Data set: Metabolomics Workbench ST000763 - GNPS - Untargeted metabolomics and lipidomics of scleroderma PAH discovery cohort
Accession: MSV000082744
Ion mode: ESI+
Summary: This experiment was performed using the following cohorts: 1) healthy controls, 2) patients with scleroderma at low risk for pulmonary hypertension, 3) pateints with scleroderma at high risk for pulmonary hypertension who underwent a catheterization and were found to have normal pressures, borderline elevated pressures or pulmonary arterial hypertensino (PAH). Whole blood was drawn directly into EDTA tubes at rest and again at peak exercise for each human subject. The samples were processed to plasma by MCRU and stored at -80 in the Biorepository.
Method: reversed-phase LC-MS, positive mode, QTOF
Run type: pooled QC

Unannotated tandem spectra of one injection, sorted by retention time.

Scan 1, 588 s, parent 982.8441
  m/z = 900.7087 | I = 10000
  m/z = 897.6976 | I = 1984
  m/z = 924.6971 | I = 1208
  m/z = 965.7320 | I = 1169
  m/z = 88.1138 | I = 1145
  m/z = 924.7276 | I = 632
  m/z = 899.6992 | I = 588
  m/z = 429.3697 | I = 508
  m/z = 798.6489 | I = 416
  m/z = 897.7668 | I = 367
  m/z = 445.3713 | I = 345
  m/z = 100.1163 | I = 235
  m/z = 824.6912 | I = 235
  m/z = 965.8276 | I = 203
  m/z = 417.3597 | I = 200
  m/z = 929.8041 | I = 199
  m/z = 847.6460 | I = 190
  m/z = 88.0753 | I = 190

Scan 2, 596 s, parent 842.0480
  m/z = 743.0016 | I = 10000
  m/z = 742.0004 | I = 9220
  m/z = 577.8535 | I = 6783
  m/z = 743.0427 | I = 5383
  m/z = 559.5573 | I = 5340
  m/z = 811.6580 | I = 4824
  m/z = 554.5090 | I = 3986
  m/z = 743.0209 | I = 3076
  m/z = 559.5727 | I = 2670
  m/z = 824.7963 | I = 1620

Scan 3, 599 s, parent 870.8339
  m/z = 853.7222 | I = 10000
  m/z = 573.4841 | I = 8545
  m/z = 575.4993 | I = 7954
  m/z = 597.4839 | I = 7681
  m/z = 599.4990 | I = 5776
  m/z = 571.4697 | I = 3796
  m/z = 835.7147 | I = 2231
  m/z = 601.5158 | I = 2072
  m/z = 261.2212 | I = 1732
  m/z = 337.2740 | I = 797
  m/z = 263.2369 | I = 756
  m/z = 313.2736 | I = 677
  m/z = 317.2478 | I = 626
  m/z = 867.9709 | I = 594
  m/z = 243.2110 | I = 540
  m/z = 577.5144 | I = 475
  m/z = 547.4710 | I = 437
  m/z = 625.5182 | I = 406

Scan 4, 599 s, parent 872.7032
  m/z = 855.7335 | I = 10000
  m/z = 575.4955 | I = 9412
  m/z = 574.4908 | I = 7594
  m/z = 599.4945 | I = 7497
  m/z = 577.5092 | I = 7206
  m/z = 576.5061 | I = 7000
  m/z = 598.4907 | I = 5873
  m/z = 573.4843 | I = 3667
  m/z = 601.5098 | I = 3500
  m/z = 600.5067 | I = 2747
  m/z = 597.4867 | I = 1705
  m/z = 837.7213 | I = 1398
  m/z = 572.4735 | I = 1355
  m/z = 603.5267 | I = 683
  m/z = 602.5201 | I = 596
  m/z = 261.2222 | I = 575
  m/z = 262.2253 | I = 492
  m/z = 854.7302 | I = 445

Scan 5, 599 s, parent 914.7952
  m/z = 914.7903 | I = 10000
  m/z = 603.5329 | I = 6787
  m/z = 897.7502 | I = 1345
  m/z = 605.5491 | I = 728
  m/z = 88.1142 | I = 370
  m/z = 601.5176 | I = 356
  m/z = 615.4971 | I = 283
  m/z = 577.5199 | I = 277
  m/z = 100.1130 | I = 247
  m/z = 613.4797 | I = 137
  m/z = 599.5024 | I = 133
  m/z = 879.7359 | I = 105
  m/z = 88.0774 | I = 98
  m/z = 339.2881 | I = 93
  m/z = 627.5310 | I = 89

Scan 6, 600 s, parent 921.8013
  m/z = 904.7437 | I = 10000
  m/z = 600.5051 | I = 9784
  m/z = 576.5052 | I = 9719
  m/z = 602.5204 | I = 7147
  m/z = 575.5023 | I = 6241
  m/z = 624.5051 | I = 5137
  m/z = 599.5021 | I = 5058
  m/z = 626.5193 | I = 4439
  m/z = 622.4905 | I = 4406
  m/z = 601.5163 | I = 3694
  m/z = 574.4893 | I = 3248
  m/z = 623.5016 | I = 2604
  m/z = 648.5034 | I = 2576
  m/z = 621.4866 | I = 2250
  m/z = 650.5209 | I = 2131
  m/z = 625.5179 | I = 2115
  m/z = 573.4863 | I = 2023
  m/z = 339.2880 | I = 1556

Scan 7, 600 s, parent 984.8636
  m/z = 902.7213 | I = 10000
  m/z = 926.7241 | I = 949
  m/z = 901.7115 | I = 371
  m/z = 88.1132 | I = 347
  m/z = 925.7122 | I = 331
  m/z = 925.7465 | I = 281
  m/z = 899.7107 | I = 277
  m/z = 967.8428 | I = 237
  m/z = 899.6834 | I = 229
  m/z = 102.1279 | I = 180
  m/z = 901.7503 | I = 147
  m/z = 885.8604 | I = 130
  m/z = 621.4778 | I = 122
  m/z = 685.5617 | I = 114
  m/z = 649.5217 | I = 111
  m/z = 624.4875 | I = 109
  m/z = 622.4752 | I = 109
  m/z = 100.1119 | I = 103

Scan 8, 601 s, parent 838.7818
  m/z = 838.7758 | I = 10000
  m/z = 88.1131 | I = 2018
  m/z = 551.5010 | I = 745
  m/z = 88.0773 | I = 309
  m/z = 579.5300 | I = 209
  m/z = 184.0717 | I = 118
  m/z = 821.5836 | I = 116
  m/z = 773.5429 | I = 111
  m/z = 761.4908 | I = 96
  m/z = 761.5134 | I = 94
  m/z = 578.5123 | I = 80
  m/z = 821.7222 | I = 79
  m/z = 521.4541 | I = 70
  m/z = 496.4380 | I = 69
  m/z = 550.4838 | I = 67
  m/z = 495.4432 | I = 61
  m/z = 836.1201 | I = 55

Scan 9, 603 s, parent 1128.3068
  m/z = 1128.3101 | I = 10000
  m/z = 429.0873 | I = 1236
  m/z = 355.0678 | I = 1105
  m/z = 281.0505 | I = 434
  m/z = 503.1053 | I = 384
  m/z = 221.0833 | I = 294
  m/z = 341.0169 | I = 248
  m/z = 1111.2841 | I = 209
  m/z = 295.1038 | I = 156
  m/z = 369.1227 | I = 110
  m/z = 415.0350 | I = 109
  m/z = 577.1257 | I = 77
  m/z = 207.0314 | I = 75
  m/z = 651.1344 | I = 58
  m/z = 1095.2495 | I = 54

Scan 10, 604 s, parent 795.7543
  m/z = 522.4589 | I = 10000
  m/z = 496.4430 | I = 7826
  m/z = 578.5209 | I = 7067
  m/z = 521.4555 | I = 5401
  m/z = 550.4893 | I = 4851
  m/z = 495.4402 | I = 4263
  m/z = 524.4732 | I = 2969
  m/z = 577.5172 | I = 2551
  m/z = 549.4854 | I = 2000
  m/z = 523.4712 | I = 1338
  m/z = 552.5037 | I = 1316
  m/z = 494.4271 | I = 963
  m/z = 606.5521 | I = 735
  m/z = 493.4206 | I = 598
  m/z = 551.5009 | I = 460
  m/z = 778.6993 | I = 396
  m/z = 793.1766 | I = 212
  m/z = 605.5450 | I = 173

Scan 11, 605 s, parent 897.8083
  m/z = 576.5068 | I = 10000
  m/z = 880.7460 | I = 7216
  m/z = 575.5032 | I = 6378
  m/z = 600.5065 | I = 4406
  m/z = 598.4905 | I = 3632
  m/z = 624.5069 | I = 3535
  m/z = 602.5220 | I = 3198
  m/z = 599.5035 | I = 2314
  m/z = 626.5219 | I = 1921
  m/z = 601.5192 | I = 1712
  m/z = 597.4883 | I = 1689
  m/z = 623.5029 | I = 1446
  m/z = 604.5367 | I = 975
  m/z = 625.5190 | I = 865
  m/z = 287.2382 | I = 859
  m/z = 550.4905 | I = 840
  m/z = 862.7338 | I = 806
  m/z = 574.4908 | I = 784

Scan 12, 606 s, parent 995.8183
  m/z = 430.3755 | I = 10000
  m/z = 429.3729 | I = 8043
  m/z = 431.3842 | I = 2730
  m/z = 116.1438 | I = 2496
  m/z = 88.1140 | I = 2429
  m/z = 445.3681 | I = 2211
  m/z = 446.3670 | I = 2191
  m/z = 878.8276 | I = 1275
  m/z = 518.4869 | I = 1115
  m/z = 851.6875 | I = 689
  m/z = 927.7430 | I = 591
  m/z = 575.5142 | I = 529
  m/z = 927.7204 | I = 511
  m/z = 533.4946 | I = 479
  m/z = 534.4828 | I = 459
  m/z = 517.4749 | I = 452
  m/z = 447.3798 | I = 392
  m/z = 598.5836 | I = 389

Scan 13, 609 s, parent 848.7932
  m/z = 575.4944 | I = 10000
  m/z = 574.4896 | I = 7130
  m/z = 551.4938 | I = 6350
  m/z = 577.5090 | I = 5342
  m/z = 550.4895 | I = 5295
  m/z = 576.5058 | I = 4689
  m/z = 549.4810 | I = 4391
  m/z = 831.7327 | I = 2818
  m/z = 548.4733 | I = 2586
  m/z = 603.5239 | I = 2570
  m/z = 553.5076 | I = 2506
  m/z = 573.4858 | I = 2255
  m/z = 552.5045 | I = 2166
  m/z = 602.5212 | I = 1630
  m/z = 579.5245 | I = 961
  m/z = 547.4672 | I = 888
  m/z = 813.7230 | I = 841
  m/z = 578.5220 | I = 804

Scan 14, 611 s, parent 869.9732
  m/z = 580.5394 | I = 10000
  m/z = 782.5646 | I = 7739
  m/z = 265.2697 | I = 6548
  m/z = 237.2375 | I = 5681
  m/z = 549.4835 | I = 5406
  m/z = 768.6069 | I = 5113
  m/z = 573.4800 | I = 3312
  m/z = 572.4664 | I = 3310
  m/z = 275.2000 | I = 2295
  m/z = 264.2672 | I = 2250
  m/z = 264.2802 | I = 2250
  m/z = 184.0784 | I = 1877
  m/z = 587.5829 | I = 1676

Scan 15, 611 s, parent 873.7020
  m/z = 576.5019 | I = 10000
  m/z = 600.5028 | I = 9838
  m/z = 856.7410 | I = 9318
  m/z = 575.4989 | I = 7718
  m/z = 599.4994 | I = 6930
  m/z = 578.5184 | I = 6023
  m/z = 574.4879 | I = 5906
  m/z = 577.5157 | I = 4083
  m/z = 573.4847 | I = 3951
  m/z = 602.5179 | I = 3311
  m/z = 838.7320 | I = 1601
  m/z = 601.5169 | I = 1567
  m/z = 261.2208 | I = 852
  m/z = 263.2363 | I = 705
  m/z = 313.2733 | I = 604
  m/z = 870.9786 | I = 522
  m/z = 339.2891 | I = 414
  m/z = 262.2245 | I = 413

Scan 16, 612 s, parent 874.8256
  m/z = 577.5073 | I = 10000
  m/z = 601.5073 | I = 9695
  m/z = 857.7451 | I = 9215
  m/z = 576.5032 | I = 9019
  m/z = 600.5037 | I = 8394
  m/z = 575.4953 | I = 7286
  m/z = 579.5229 | I = 5225
  m/z = 578.5197 | I = 5040
  m/z = 574.4888 | I = 4390
  m/z = 599.5007 | I = 2687
  m/z = 603.5231 | I = 2206
  m/z = 602.5203 | I = 1729
  m/z = 839.7350 | I = 1474
  m/z = 573.4854 | I = 1448
  m/z = 261.2207 | I = 601
  m/z = 263.2351 | I = 519
  m/z = 262.2242 | I = 500
  m/z = 871.9758 | I = 443

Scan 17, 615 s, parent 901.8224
  m/z = 884.7671 | I = 10000
  m/z = 602.5154 | I = 8850
  m/z = 604.5306 | I = 7361
  m/z = 601.5103 | I = 7353
  m/z = 603.5256 | I = 7144
  m/z = 605.5403 | I = 4406
  m/z = 600.5042 | I = 4090
  m/z = 606.5428 | I = 3471
  m/z = 628.5294 | I = 2776
  m/z = 627.5266 | I = 2437
  m/z = 577.5084 | I = 2043
  m/z = 578.5127 | I = 1915
  m/z = 576.5028 | I = 1694
  m/z = 599.4976 | I = 1559
  m/z = 866.7568 | I = 1293
  m/z = 597.8647 | I = 1170
  m/z = 626.5204 | I = 1133
  m/z = 579.5259 | I = 886

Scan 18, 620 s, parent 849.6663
  m/z = 576.5037 | I = 10000
  m/z = 575.5008 | I = 6440
  m/z = 552.5045 | I = 6123
  m/z = 551.5012 | I = 3933
  m/z = 550.4891 | I = 3865
  m/z = 578.5196 | I = 2700
  m/z = 549.4861 | I = 2367
  m/z = 577.5165 | I = 1381
  m/z = 604.5363 | I = 1141
  m/z = 832.7440 | I = 516
  m/z = 603.5316 | I = 468
  m/z = 263.2369 | I = 251
  m/z = 548.4719 | I = 248
  m/z = 313.2728 | I = 226
  m/z = 239.2370 | I = 211
  m/z = 847.0508 | I = 170
  m/z = 547.4696 | I = 159
  m/z = 814.7332 | I = 155

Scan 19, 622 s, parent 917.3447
  m/z = 612.8817 | I = 10000
  m/z = 917.3401 | I = 9888
  m/z = 613.8887 | I = 7349
  m/z = 611.8765 | I = 1635
  m/z = 614.8929 | I = 993
  m/z = 914.4089 | I = 126

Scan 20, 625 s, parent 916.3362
  m/z = 916.3386 | I = 10000
  m/z = 612.8832 | I = 4504
  m/z = 611.8778 | I = 4299
  m/z = 613.8897 | I = 1584
  m/z = 610.8670 | I = 434
  m/z = 614.8901 | I = 178
  m/z = 905.7591 | I = 171
  m/z = 913.4142 | I = 64
  m/z = 897.8787 | I = 52

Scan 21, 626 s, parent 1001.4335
  m/z = 1001.4319 | I = 10000
  m/z = 100.1133 | I = 314
  m/z = 102.1302 | I = 299
  m/z = 895.8847 | I = 255
  m/z = 88.1137 | I = 246
  m/z = 653.5172 | I = 150
  m/z = 656.5551 | I = 139
  m/z = 655.5700 | I = 107
  m/z = 984.7907 | I = 105
  m/z = 920.5759 | I = 76
  m/z = 919.7538 | I = 76
  m/z = 896.8735 | I = 75
  m/z = 656.5714 | I = 64
  m/z = 651.5154 | I = 64
  m/z = 101.1167 | I = 57
  m/z = 356.0663 | I = 53
  m/z = 895.8596 | I = 50

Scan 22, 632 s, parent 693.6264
  m/z = 371.3566 | I = 10000
  m/z = 370.3524 | I = 8970
  m/z = 693.6245 | I = 5283
  m/z = 372.3596 | I = 4038
  m/z = 369.3516 | I = 2693
  m/z = 147.1164 | I = 365
  m/z = 235.2317 | I = 313
  m/z = 179.1805 | I = 304
  m/z = 259.2431 | I = 298
  m/z = 676.5821 | I = 287
  m/z = 148.1186 | I = 281
  m/z = 176.1558 | I = 235
  m/z = 163.1428 | I = 202
  m/z = 234.2301 | I = 199
  m/z = 162.1396 | I = 178
  m/z = 245.2278 | I = 173
  m/z = 150.1340 | I = 173
  m/z = 288.2769 | I = 165

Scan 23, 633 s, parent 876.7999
  m/z = 577.5137 | I = 10000
  m/z = 603.5286 | I = 9160
  m/z = 876.7942 | I = 5840
  m/z = 575.4991 | I = 2996
  m/z = 579.5256 | I = 2325
  m/z = 859.7691 | I = 1813
  m/z = 605.5333 | I = 1654
  m/z = 265.2517 | I = 748
  m/z = 579.0879 | I = 565
  m/z = 873.9966 | I = 463
  m/z = 578.5229 | I = 400
  m/z = 578.9026 | I = 397
  m/z = 339.2884 | I = 382
  m/z = 239.2365 | I = 308
  m/z = 313.2735 | I = 299
  m/z = 605.1429 | I = 266
  m/z = 247.2410 | I = 208
  m/z = 579.2761 | I = 206

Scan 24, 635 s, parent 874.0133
  m/z = 576.5057 | I = 10000
  m/z = 600.5046 | I = 6496
  m/z = 575.4993 | I = 4561
  m/z = 856.7474 | I = 4430
  m/z = 599.5039 | I = 2844
  m/z = 574.4857 | I = 2735
  m/z = 602.5231 | I = 2721
  m/z = 574.5867 | I = 2460
  m/z = 591.5375 | I = 1154
  m/z = 838.7340 | I = 1149
  m/z = 369.3527 | I = 983
  m/z = 578.5157 | I = 817
  m/z = 603.5261 | I = 814
  m/z = 573.4745 | I = 676
  m/z = 601.5253 | I = 672
  m/z = 577.5097 | I = 659
  m/z = 856.8515 | I = 515
  m/z = 856.8736 | I = 515

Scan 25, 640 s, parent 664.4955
  m/z = 369.3498 | I = 10000
  m/z = 629.5297 | I = 1100
  m/z = 608.3926 | I = 990
  m/z = 664.4885 | I = 745
  m/z = 496.2581 | I = 742
  m/z = 161.1349 | I = 501
  m/z = 147.1200 | I = 491
  m/z = 243.2070 | I = 435
  m/z = 367.3340 | I = 417
  m/z = 607.3764 | I = 352
  m/z = 552.3229 | I = 304
  m/z = 287.2806 | I = 288
  m/z = 102.1312 | I = 241
  m/z = 229.1986 | I = 216
  m/z = 439.2018 | I = 214
  m/z = 646.5502 | I = 208
  m/z = 233.2266 | I = 202
  m/z = 189.1618 | I = 196

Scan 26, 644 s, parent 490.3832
  m/z = 490.3847 | I = 10000
  m/z = 100.1131 | I = 7827
  m/z = 370.3539 | I = 1798
  m/z = 55.0561 | I = 914
  m/z = 149.0237 | I = 592
  m/z = 83.0886 | I = 426
  m/z = 455.3183 | I = 399
  m/z = 407.2434 | I = 377
  m/z = 102.1292 | I = 252
  m/z = 395.2296 | I = 248
  m/z = 88.1127 | I = 88
  m/z = 161.0292 | I = 79

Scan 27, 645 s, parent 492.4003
  m/z = 102.1287 | I = 10000
  m/z = 492.4024 | I = 4724
  m/z = 475.2930 | I = 1172
  m/z = 363.1731 | I = 405
  m/z = 411.0983 | I = 392
  m/z = 419.2368 | I = 375
  m/z = 88.1159 | I = 290
  m/z = 251.0448 | I = 260
  m/z = 100.1094 | I = 232
  m/z = 101.1134 | I = 194
  m/z = 457.2463 | I = 165
  m/z = 405.2534 | I = 155
  m/z = 60.0833 | I = 145
  m/z = 149.0261 | I = 118
  m/z = 409.2510 | I = 117
  m/z = 307.1180 | I = 101

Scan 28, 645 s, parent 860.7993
  m/z = 860.7911 | I = 10000
  m/z = 587.5361 | I = 5312
  m/z = 563.5385 | I = 2856
  m/z = 561.5217 | I = 1864
  m/z = 565.5540 | I = 1589
  m/z = 537.5287 | I = 1501
  m/z = 843.7748 | I = 1473
  m/z = 601.5153 | I = 950
  m/z = 575.4995 | I = 858
  m/z = 573.4781 | I = 754
  m/z = 589.5568 | I = 663
  m/z = 563.5062 | I = 485
  m/z = 843.7476 | I = 468
  m/z = 759.5719 | I = 466
  m/z = 843.7061 | I = 397
  m/z = 559.5118 | I = 388
  m/z = 603.5281 | I = 326
  m/z = 561.4781 | I = 314

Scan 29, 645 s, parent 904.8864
  m/z = 605.5459 | I = 10000
  m/z = 603.5311 | I = 7764
  m/z = 631.5623 | I = 3059
  m/z = 577.5165 | I = 2747
  m/z = 607.5558 | I = 1692
  m/z = 887.8034 | I = 1560
  m/z = 265.2528 | I = 581
  m/z = 901.9390 | I = 418
  m/z = 607.1592 | I = 409
  m/z = 339.2899 | I = 305
  m/z = 575.5018 | I = 277
  m/z = 341.3048 | I = 264
  m/z = 606.5823 | I = 220
  m/z = 606.9697 | I = 210
  m/z = 267.2685 | I = 174
  m/z = 579.5317 | I = 169
  m/z = 247.2424 | I = 153
  m/z = 869.7915 | I = 133

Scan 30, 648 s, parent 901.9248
  m/z = 602.5171 | I = 10000
  m/z = 604.5372 | I = 6008
  m/z = 601.5154 | I = 5126
  m/z = 603.5364 | I = 2738
  m/z = 602.6170 | I = 2440
  m/z = 884.7675 | I = 2118
  m/z = 600.5023 | I = 1248
  m/z = 884.8693 | I = 1072
  m/z = 866.7758 | I = 688
  m/z = 627.5347 | I = 574
  m/z = 578.5102 | I = 542
  m/z = 628.5422 | I = 445
  m/z = 580.5300 | I = 442
  m/z = 786.5919 | I = 396
  m/z = 604.6367 | I = 351
  m/z = 883.7531 | I = 316
  m/z = 576.4983 | I = 281
  m/z = 620.6358 | I = 278
